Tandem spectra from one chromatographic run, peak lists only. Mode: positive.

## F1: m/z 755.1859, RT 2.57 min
174.023;13.7 192.034;15.8
210.043;34.9 228.050;10.0
236.025;13.3 254.033;27.3
255.033;8.8 397.072;30.2
398.070;17.4 415.083;100.0
416.090;14.2 576.129;59.0
577.125;21.0 578.139;10.7

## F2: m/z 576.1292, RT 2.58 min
105.033;8.5 180.067;9.0
192.035;13.6 210.045;19.8
228.054;17.3 236.021;11.0
254.035;22.8 272.042;14.1
327.101;9.2 345.113;13.5
397.070;30.5 398.068;11.0
415.082;100.0 416.088;20.4

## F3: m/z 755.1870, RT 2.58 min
192.032;14.2 210.042;13.0
228.054;17.0 236.026;10.1
254.035;18.3 327.111;6.2
397.071;20.3 398.074;7.8
415.082;100.0 416.080;22.3
417.075;6.7 576.079;8.8
576.135;32.3 577.133;10.7

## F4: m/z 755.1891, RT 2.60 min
192.033;10.3 210.041;8.2
218.016;14.0 236.022;14.1
254.032;23.3 272.045;11.0
327.099;10.6 397.073;32.7
398.068;9.5 415.080;100.0
416.084;19.9 576.130;63.1
577.132;8.1 711.960;7.5

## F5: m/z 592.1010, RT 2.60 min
202.047;8.6 208.007;14.7
226.019;23.4 286.043;9.3
303.150;8.3 324.050;10.2
324.996;8.6 325.063;100.0
326.071;7.8 327.034;11.1
369.053;9.5 412.038;22.1
413.043;94.1 414.046;17.8

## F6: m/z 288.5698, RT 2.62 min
84.079;10.4 105.034;100.0
164.039;13.4 174.023;7.6
180.067;41.4 192.035;15.7
202.018;8.8 210.043;38.1
211.057;11.9 228.056;46.5
254.037;28.8 255.034;9.3
272.039;8.6 275.118;7.6

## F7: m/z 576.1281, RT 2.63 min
105.034;8.8 192.032;25.0
210.045;43.6 218.012;11.9
228.052;27.3 236.021;8.7
254.036;26.1 272.042;10.7
327.092;7.9 345.114;11.0
397.077;38.4 415.084;100.0
416.084;23.7 471.042;6.2

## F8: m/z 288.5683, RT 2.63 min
98.904;7.6 105.033;94.5
128.085;9.4 180.067;56.2
192.028;16.4 210.044;100.0
211.044;15.2 218.014;15.2
228.054;71.4 254.034;19.8
257.041;15.8 266.054;7.6
267.033;10.0 272.047;28.6

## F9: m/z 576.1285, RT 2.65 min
180.065;6.6 192.038;11.3
210.042;18.2 218.012;4.3
228.056;20.3 236.023;8.5
254.033;20.6 272.045;8.1
345.112;4.2 397.071;28.2
415.082;100.0 416.087;17.7

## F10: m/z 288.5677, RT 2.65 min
105.033;100.0 106.039;30.4
127.037;9.4 134.114;9.0
164.042;11.3 180.064;58.3
181.036;9.0 192.032;43.6
210.039;39.1 228.058;71.4
236.018;9.0 254.034;52.6
272.047;25.6 283.005;11.7

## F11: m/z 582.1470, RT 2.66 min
180.067;10.3 202.047;9.0
224.030;100.0 225.031;9.4
383.080;10.2 401.061;5.0
403.087;35.8 404.076;5.4
405.063;6.7 419.076;9.4

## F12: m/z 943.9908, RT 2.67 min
224.025;32.3 422.064;11.4
425.092;13.6 457.988;10.5
491.975;17.7 586.542;15.0
636.888;16.4 760.053;10.9
774.010;12.3 790.121;14.1
809.001;11.4 821.175;14.6
940.921;12.3 943.992;100.0

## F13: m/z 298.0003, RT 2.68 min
84.078;16.9 105.034;43.3
119.038;12.5 136.061;100.0
137.068;14.3 180.066;15.6
192.012;12.5 196.058;13.9
198.058;11.7 202.051;19.9
206.016;12.5 217.183;12.5
255.029;17.7 280.991;16.9

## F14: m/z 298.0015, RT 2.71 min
136.062;100.0 136.089;12.2
141.064;8.3 176.966;7.6
192.035;7.9 203.039;8.3
205.099;10.4 206.992;9.4
216.893;11.9 224.056;12.6
232.766;7.9 276.017;8.6
277.018;8.6 296.162;7.9

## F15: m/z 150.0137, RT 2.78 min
84.961;30.8 89.057;16.3
99.001;7.2 105.032;5.3
131.951;8.2 132.010;11.5
132.992;10.1 139.032;13.5
146.021;12.0 150.016;100.0

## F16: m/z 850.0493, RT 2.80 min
286.969;4.1 299.924;5.9
389.942;5.8 431.950;5.1
483.002;5.4 523.125;5.4
523.961;4.1 563.968;10.0
675.982;11.4 723.027;5.0
808.005;100.0 809.014;5.1
810.002;6.4 850.043;27.6

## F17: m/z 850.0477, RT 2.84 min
165.034;4.9 245.938;4.6
339.916;4.6 583.963;8.0
655.979;8.0 656.983;4.5
675.981;15.7 693.994;7.8
695.972;6.5 733.821;4.0
807.999;100.0 809.006;16.7
850.054;27.0

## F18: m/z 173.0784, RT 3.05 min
84.957;11.0 93.070;7.3
106.992;7.3 115.074;8.7
125.988;8.0 128.929;11.0
130.965;9.3 144.033;7.7
144.957;7.3 150.014;46.3
151.942;8.7 155.109;9.0
156.100;9.3 173.075;100.0

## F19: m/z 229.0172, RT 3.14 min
149.059;63.2 150.071;18.8
155.895;10.0 168.083;10.0
175.146;10.5 181.947;12.1
184.086;10.5 185.107;10.9
186.955;19.3 190.100;10.9
196.027;10.9 201.155;11.7
204.963;20.5 229.019;100.0

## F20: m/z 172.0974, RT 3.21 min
76.040;24.5 77.004;6.9
97.062;10.0 102.952;5.8
104.009;6.9 122.021;12.7
126.108;9.8 132.003;15.6
143.999;10.3 144.998;8.7
146.065;6.9 148.020;25.6
150.012;17.7 172.099;100.0

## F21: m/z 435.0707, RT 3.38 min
218.013;27.3 233.986;80.4
236.021;26.2 251.997;100.0
253.004;18.9 265.975;18.9
271.998;19.2 275.995;74.8
306.026;47.6 311.988;21.7
352.039;23.1 392.011;94.0
410.015;30.8 412.065;56.6

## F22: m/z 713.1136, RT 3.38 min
162.055;21.5 218.010;25.1
236.024;43.8 254.033;81.1
264.017;24.2 306.028;65.1
307.028;23.7 334.025;34.7
338.089;23.4 352.030;22.0
379.060;48.1 537.089;34.4
555.097;58.6 713.107;100.0

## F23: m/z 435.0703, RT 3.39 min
233.982;31.6 235.999;18.4
236.030;37.1 251.995;100.0
254.032;24.8 265.977;21.4
275.994;55.1 306.007;19.0
306.030;32.3 349.996;26.9
392.005;89.8 394.044;18.7
410.015;25.9 412.049;65.3

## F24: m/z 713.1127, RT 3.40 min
218.008;26.6 236.023;35.8
254.029;32.6 306.021;37.2
324.038;40.8 334.025;100.0
352.029;22.0 379.060;46.3
382.060;23.4 397.078;33.0
537.082;35.3 555.091;49.5
556.093;27.1 713.107;72.9

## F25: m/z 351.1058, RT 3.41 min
145.054;4.4 164.070;4.6
185.040;20.1 189.056;19.5
217.075;4.2 218.017;8.8
235.992;4.6 250.040;4.6
262.083;4.6 274.065;4.8
299.172;5.0 332.135;6.4
349.179;23.2 351.106;100.0

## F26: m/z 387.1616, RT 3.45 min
112.080;9.4 121.063;8.9
128.060;9.1 168.983;9.4
176.966;9.4 210.180;8.6
211.025;15.0 213.163;8.3
225.110;78.5 226.119;31.0
254.912;13.3 317.018;8.3
384.931;12.1 387.163;100.0

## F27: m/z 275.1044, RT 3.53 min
86.099;12.6 104.051;9.5
107.066;8.6 116.070;100.0
130.088;9.5 139.084;7.7
147.121;8.9 158.082;9.8
160.047;8.9 186.022;8.0
199.119;8.0 213.114;8.0
247.117;9.5 273.126;8.3

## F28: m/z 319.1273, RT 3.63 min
118.071;17.5 144.083;9.5
170.100;9.8 189.070;9.5
206.929;12.6 211.032;9.5
214.986;9.5 237.061;11.9
257.245;11.9 276.006;9.5
281.059;11.6 283.163;9.1
317.133;9.5 319.126;100.0

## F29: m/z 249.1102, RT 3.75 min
130.065;25.7 143.002;5.9
171.124;7.2 189.055;8.1
191.075;6.8 195.037;7.2
206.055;6.5 209.017;7.2
220.023;6.5 231.061;7.2
232.140;10.1 233.094;22.5
249.110;100.0

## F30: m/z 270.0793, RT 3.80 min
133.054;7.2 148.077;12.4
153.090;6.6 157.087;9.3
160.087;7.2 174.091;23.9
175.097;6.8 190.123;97.5
191.128;36.1 195.026;7.8
213.038;9.1 247.053;9.1
259.048;8.9 270.080;100.0

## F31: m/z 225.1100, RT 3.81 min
85.067;7.0 90.973;6.5
113.963;8.5 117.056;8.2
121.064;9.7 148.021;8.7
148.065;10.2 150.094;10.7
159.968;9.7 165.067;7.2
169.940;7.0 177.978;7.2
202.021;10.0 225.107;100.0

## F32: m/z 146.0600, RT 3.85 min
122.019;16.8 123.020;7.2
124.025;7.2 128.049;6.0
146.062;100.0

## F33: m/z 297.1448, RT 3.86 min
150.091;14.1 174.028;32.9
195.107;11.8 213.023;27.1
213.123;24.7 214.990;11.8
235.034;17.3 237.129;18.0
242.052;25.9 244.032;40.8
255.074;16.9 255.130;23.1
256.120;16.1 297.146;100.0

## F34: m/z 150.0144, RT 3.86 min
100.026;7.6 116.967;10.1
124.989;8.8 128.020;13.9
131.068;11.3 132.004;46.6
142.954;8.0 150.015;100.0

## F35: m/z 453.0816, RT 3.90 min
120.985;10.8 131.025;12.6
144.986;14.4 173.136;11.2
204.084;16.1 231.196;11.2
255.072;13.5 277.045;40.8
278.048;20.6 279.061;17.5
407.080;12.6 450.174;12.1
451.213;14.4 453.077;100.0

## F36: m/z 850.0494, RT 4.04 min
319.929;5.8 320.916;7.9
321.921;5.1 431.945;5.1
467.069;6.7 555.099;5.4
563.977;6.3 592.018;6.0
605.938;5.8 647.998;5.3
808.006;100.0 809.005;34.1
810.001;8.4 850.045;43.4

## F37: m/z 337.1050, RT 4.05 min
123.112;8.3 139.148;8.3
142.120;7.2 161.130;9.8
169.100;7.2 171.105;7.2
236.969;7.2 249.019;7.2
276.092;8.0 277.089;7.8
317.148;9.0 319.199;7.8
320.118;8.0 337.104;100.0

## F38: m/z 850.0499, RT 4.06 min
271.166;5.1 282.826;5.2
445.252;6.5 543.966;5.5
563.956;7.5 583.970;9.8
656.173;5.9 675.973;7.6
676.008;8.3 694.022;6.5
807.996;100.0 809.000;17.4
809.998;10.3 850.046;33.4

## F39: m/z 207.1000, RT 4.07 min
76.040;9.5 105.068;12.2
109.998;8.7 110.972;10.6
123.042;9.9 132.042;10.3
133.066;9.5 135.085;12.2
160.078;11.0 167.143;9.1
176.021;11.8 184.972;8.7
191.108;10.6 207.100;100.0

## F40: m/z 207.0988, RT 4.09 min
103.053;11.6 146.063;6.9
157.037;7.6 169.157;13.8
170.212;8.0 175.053;12.3
184.024;9.1 184.048;11.2
189.039;6.5 190.086;5.8
191.148;8.7 199.947;4.3
207.099;100.0

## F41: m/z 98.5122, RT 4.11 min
87.006;20.4 95.014;21.5
96.009;37.3 98.512;100.0

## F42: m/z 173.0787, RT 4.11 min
95.087;8.8 122.019;8.0
132.003;34.0 133.925;10.4
134.996;13.2 138.069;8.8
138.979;12.8 143.056;9.6
149.941;9.6 150.015;89.2
151.016;16.4 168.103;10.4
173.078;100.0

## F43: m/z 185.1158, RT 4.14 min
76.037;13.6 84.959;5.5
110.102;5.3 112.974;7.8
123.120;6.7 136.951;5.3
149.066;6.9 158.058;5.1
161.811;4.6 162.008;6.5
167.014;4.6 180.019;7.6
180.057;4.4 185.115;100.0

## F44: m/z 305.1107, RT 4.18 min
85.096;9.3 105.054;8.2
124.118;7.7 127.147;9.6
151.109;8.5 173.110;9.3
174.029;9.6 218.059;8.0
252.110;11.7 253.035;13.8
261.118;16.0 262.936;8.8
303.222;8.8 305.112;100.0

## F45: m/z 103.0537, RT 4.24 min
87.992;7.9 88.023;25.4
97.029;6.7 103.055;100.0

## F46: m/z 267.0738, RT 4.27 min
98.019;9.9 115.057;5.9
131.047;7.1 136.075;5.2
151.120;5.9 170.055;5.7
184.025;5.7 206.080;5.9
210.044;5.7 212.126;6.4
221.040;6.6 227.073;6.1
265.139;5.7 267.077;100.0

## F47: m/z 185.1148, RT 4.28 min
128.996;16.2 131.048;100.0
156.947;15.7 157.120;12.9
161.045;13.3 161.965;12.4
162.072;31.0 163.114;30.0
163.961;13.8 164.063;16.2
166.120;12.9 171.023;16.7
181.984;20.5 185.115;32.4

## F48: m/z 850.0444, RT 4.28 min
175.987;8.5 254.976;5.2
256.969;7.3 308.959;5.8
340.078;4.7 523.955;4.9
543.963;5.8 563.981;4.7
655.978;6.8 675.982;13.7
808.003;100.0 809.006;26.6
824.063;5.8 850.049;35.0

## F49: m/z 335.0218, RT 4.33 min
199.074;10.5 227.075;7.9
228.080;4.2 248.993;4.0
255.067;100.0 256.067;19.0
335.022;42.9

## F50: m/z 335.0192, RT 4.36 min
153.070;7.6 158.962;8.9
175.062;7.2 209.073;7.2
218.054;6.3 227.066;6.3
255.065;100.0 256.070;13.2
271.190;7.6 302.009;6.7
315.185;6.3 316.072;8.1
321.055;6.5 335.017;34.0

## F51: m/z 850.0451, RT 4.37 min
251.977;4.5 254.971;4.8
299.933;6.5 319.937;5.6
431.936;7.3 451.950;5.6
559.922;4.8 675.979;12.4
695.989;4.6 807.736;5.8
808.000;100.0 809.009;11.7
846.718;4.9 850.048;22.0

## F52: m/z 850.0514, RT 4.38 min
185.945;5.5 392.995;4.6
429.955;5.6 451.953;6.8
458.158;4.9 583.984;5.6
613.149;5.2 655.991;5.9
675.984;11.5 805.406;5.6
807.998;100.0 808.929;6.4
809.008;18.0 850.040;34.2

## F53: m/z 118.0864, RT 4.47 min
76.931;7.1 118.087;100.0

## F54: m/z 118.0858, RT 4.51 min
76.931;5.6 118.086;100.0

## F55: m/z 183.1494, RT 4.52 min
85.064;8.4 97.970;15.1
113.967;20.4 123.048;16.9
130.059;11.1 136.082;8.9
141.947;13.3 153.980;8.9
156.137;100.0 157.141;8.4
159.075;13.3 159.970;63.6
177.986;10.2 183.146;80.5

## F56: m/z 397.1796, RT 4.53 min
81.035;14.4 122.059;9.3
148.073;8.2 173.075;10.3
186.920;8.2 192.104;8.9
234.148;100.0 235.151;19.2
284.913;8.2 370.929;9.6
376.095;8.6 377.005;9.6
395.157;14.4 395.233;20.3

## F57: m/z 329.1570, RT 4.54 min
76.038;10.0 127.084;8.4
175.107;8.7 181.127;8.7
187.053;6.8 191.089;7.7
231.092;7.7 248.078;7.4
255.157;7.7 283.840;8.4
289.095;8.7 300.096;10.3
327.093;8.4 329.157;100.0

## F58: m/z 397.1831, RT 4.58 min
99.043;9.4 109.065;8.2
151.111;7.6 156.072;7.3
168.939;8.5 205.016;8.2
235.139;7.9 260.890;14.4
268.051;10.9 276.139;7.3
328.116;9.7 343.978;6.7
395.367;7.0 397.183;100.0

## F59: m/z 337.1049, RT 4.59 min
151.113;13.4 171.064;12.6
189.132;13.0 239.149;18.2
255.065;35.6 272.017;14.2
275.079;14.2 299.160;11.9
313.080;25.7 317.946;12.3
318.130;11.5 323.065;21.3
335.217;21.3 337.106;100.0

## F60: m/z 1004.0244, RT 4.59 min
84.083;15.0 120.965;6.3
231.102;6.5 233.118;6.5
488.064;5.9 580.740;5.9
712.687;5.7 746.698;7.4
753.056;6.3 864.643;7.8
943.988;100.0 944.916;7.4
945.003;26.8 980.796;5.9

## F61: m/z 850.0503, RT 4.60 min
185.953;8.3 199.002;7.2
245.936;6.8 319.937;6.5
380.035;8.5 411.942;7.2
451.957;7.2 675.980;10.5
693.988;9.8 745.104;6.5
807.920;7.2 808.000;100.0
809.001;30.9 850.044;50.8

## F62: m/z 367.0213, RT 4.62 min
166.988;9.4 169.096;9.4
169.114;7.9 191.108;9.8
227.105;7.6 247.119;7.3
277.157;8.8 287.029;13.7
287.069;45.4 288.037;8.2
317.215;10.4 357.250;7.3
365.180;8.5 367.023;100.0

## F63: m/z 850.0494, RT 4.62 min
138.968;4.5 185.949;7.7
389.012;5.3 411.943;6.4
453.094;4.6 543.959;7.9
563.966;6.4 655.972;4.9
726.872;4.9 807.908;7.4
808.002;100.0 808.992;17.9
847.194;5.3 850.049;33.4

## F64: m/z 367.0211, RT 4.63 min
103.039;7.0 125.938;9.3
149.137;7.7 192.147;7.0
215.170;7.2 248.061;8.6
277.008;8.2 287.067;45.3
288.069;16.1 317.213;14.5
318.206;7.2 347.182;7.0
365.137;8.6 367.021;100.0

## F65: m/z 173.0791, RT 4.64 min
100.083;8.6 120.022;8.6
122.017;10.9 132.004;41.2
135.926;8.1 146.061;8.6
149.903;10.4 149.952;8.1
150.014;100.0 159.038;8.1
173.080;99.1

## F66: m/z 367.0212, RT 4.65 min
125.936;5.1 157.105;5.7
167.000;6.0 205.126;7.6
207.133;5.7 287.068;10.9
312.052;5.5 317.253;6.8
333.212;5.7 339.223;5.5
349.209;5.3 351.186;5.3
365.151;5.5 367.023;100.0

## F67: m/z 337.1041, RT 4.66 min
110.092;12.5 117.058;10.0
123.046;25.3 129.076;21.4
133.065;12.1 139.115;10.0
177.007;10.0 195.143;12.8
253.197;12.1 255.068;10.7
272.077;10.7 285.191;11.4
335.186;10.3 337.106;100.0

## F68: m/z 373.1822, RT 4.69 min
107.084;5.3 147.116;4.8
165.075;8.6 203.147;5.3
213.181;5.5 217.028;5.3
293.038;12.4 314.976;6.0
326.158;6.0 327.153;5.7
340.056;8.6 349.843;5.0
371.134;5.3 373.181;100.0

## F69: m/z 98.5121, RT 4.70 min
87.005;100.0 96.010;45.3

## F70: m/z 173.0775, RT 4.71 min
84.959;6.7 90.904;7.7
126.092;10.7 129.052;11.7
130.967;8.0 148.981;6.7
150.014;100.0 157.915;6.7
158.109;7.7 160.990;7.0
162.009;7.0 162.991;10.7
168.033;8.3 173.078;58.3

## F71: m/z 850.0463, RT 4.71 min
227.912;4.3 236.968;5.4
245.940;7.5 319.936;8.7
507.134;5.1 523.972;4.8
543.957;5.4 563.977;9.8
675.987;11.1 696.817;4.3
807.996;100.0 808.905;5.8
809.005;17.1 850.054;35.1

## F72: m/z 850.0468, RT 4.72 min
269.088;6.1 314.180;7.0
318.050;7.2 328.966;8.2
429.946;6.3 431.957;13.0
543.966;11.8 563.076;6.1
675.979;7.0 735.898;6.7
807.909;8.8 807.999;100.0
809.016;17.9 850.054;36.4

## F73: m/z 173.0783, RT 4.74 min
91.056;10.2 122.019;8.0
130.961;12.4 131.916;7.6
132.065;12.0 132.995;18.7
148.973;10.2 149.989;11.1
150.016;56.4 157.016;8.0
157.065;13.3 161.070;4.9
168.023;10.7 173.080;100.0

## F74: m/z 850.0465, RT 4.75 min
320.912;7.8 332.999;4.9
419.005;4.6 424.220;4.6
431.941;5.8 655.965;4.3
675.990;8.7 692.914;4.3
789.351;4.1 807.810;5.5
807.998;100.0 808.998;21.0
850.049;22.8

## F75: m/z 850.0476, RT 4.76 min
129.106;5.0 210.922;6.2
248.916;6.0 317.939;5.5
325.073;6.2 333.063;6.5
338.948;5.2 432.958;6.2
575.190;5.2 675.980;14.5
676.986;8.7 807.997;100.0
809.007;31.9 850.049;51.4

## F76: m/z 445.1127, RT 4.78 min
132.086;15.2 135.105;13.0
137.060;21.6 187.161;14.5
254.060;12.6 269.084;100.0
271.090;36.4 294.137;12.6
311.069;11.5 317.187;13.8
379.013;40.1 385.053;16.4
397.027;15.6 445.107;55.0

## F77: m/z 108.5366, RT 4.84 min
90.009;8.9 96.011;8.9
97.514;19.2 98.512;100.0
99.938;10.7

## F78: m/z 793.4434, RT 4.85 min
86.096;13.6 132.107;15.1
173.127;19.9 187.113;14.3
225.125;8.8 229.121;9.8
277.096;8.6 548.297;11.5
548.778;8.8 557.301;19.9
727.900;10.3 728.416;8.2
744.360;9.4 793.448;100.0

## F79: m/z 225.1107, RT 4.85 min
97.968;5.0 111.046;4.8
113.960;4.8 126.968;4.1
133.972;4.8 141.960;11.6
159.964;5.9 181.017;4.1
197.128;5.0 200.967;3.6
202.003;5.0 203.111;3.4
209.160;5.0 225.109;100.0

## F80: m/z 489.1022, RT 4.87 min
129.099;4.1 135.006;5.5
180.005;20.6 198.016;4.7
239.100;4.7 265.087;4.1
313.024;4.6 313.071;100.0
315.089;9.0 324.921;5.0
386.134;4.6 489.100;20.7

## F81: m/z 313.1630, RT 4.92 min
149.063;10.2 149.093;12.3
158.993;10.6 172.060;8.8
197.030;13.0 199.021;6.7
215.145;9.5 240.237;7.4
246.813;8.8 262.975;9.2
265.256;7.4 276.824;7.7
311.253;25.3 313.161;100.0

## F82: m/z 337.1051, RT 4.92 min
151.097;64.9 183.053;83.8
186.093;70.3 187.004;62.2
196.092;62.2 205.965;67.6
209.117;62.2 243.154;75.7
267.172;81.1 299.162;70.3
309.078;91.9 315.063;62.2
317.090;100.0 335.184;62.2

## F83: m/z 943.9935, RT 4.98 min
234.114;9.8 368.004;7.4
379.863;7.4 399.152;8.7
494.693;12.5 645.183;7.6
678.781;7.4 731.092;9.0
776.071;7.9 801.018;7.9
821.870;10.9 835.201;7.4
887.137;9.5 943.996;100.0

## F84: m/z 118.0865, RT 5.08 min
116.969;5.2 117.024;6.9
118.085;100.0 118.124;18.3

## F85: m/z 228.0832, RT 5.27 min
98.974;10.6 117.985;9.5
135.081;41.3 136.084;25.8
137.032;12.1 153.055;9.5
158.996;40.5 177.008;18.9
181.086;100.0 189.005;8.7
200.056;31.8 200.251;11.7
202.046;20.1 209.054;28.0

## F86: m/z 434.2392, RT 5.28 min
135.079;15.3 181.086;68.1
182.091;9.7 187.061;6.1
237.150;100.0 238.150;11.1
434.241;5.3

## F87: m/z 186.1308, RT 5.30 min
89.042;8.2 108.055;9.5
111.049;6.6 114.974;9.2
123.941;6.6 135.006;16.4
145.107;25.9 162.962;8.2
163.117;100.0 165.121;7.2
181.011;8.5 181.124;29.2
184.067;9.8 186.134;77.4

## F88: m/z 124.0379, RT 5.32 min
123.054;100.0 123.280;5.1
124.040;81.3 124.082;19.6

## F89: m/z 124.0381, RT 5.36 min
84.959;23.1 117.972;23.1
124.042;100.0

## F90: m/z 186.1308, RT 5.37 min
109.026;6.6 121.067;5.9
125.989;6.1 128.955;6.4
145.102;6.6 152.026;7.1
163.115;100.0 163.151;7.9
163.951;7.9 181.013;9.8
181.125;31.9 181.952;13.8
182.133;6.9 186.132;59.7

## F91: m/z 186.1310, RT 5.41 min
75.025;9.0 93.037;11.1
107.047;10.2 114.970;11.1
144.993;9.8 146.962;9.4
156.026;16.0 163.113;58.2
164.123;18.8 169.118;12.7
179.986;9.4 181.124;38.1
181.954;9.8 186.130;100.0

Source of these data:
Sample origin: Mus musculus
MS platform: Bruker impact HD (Q-TOF)
Preparation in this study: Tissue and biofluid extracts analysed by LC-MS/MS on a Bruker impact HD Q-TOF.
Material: urine
Treatment: poly(I:C) (maternal immune stimulation)
Time: embryonic day 17.5
Dataset: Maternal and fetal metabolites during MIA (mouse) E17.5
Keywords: Microbiome, pregnancy, fetomaternal
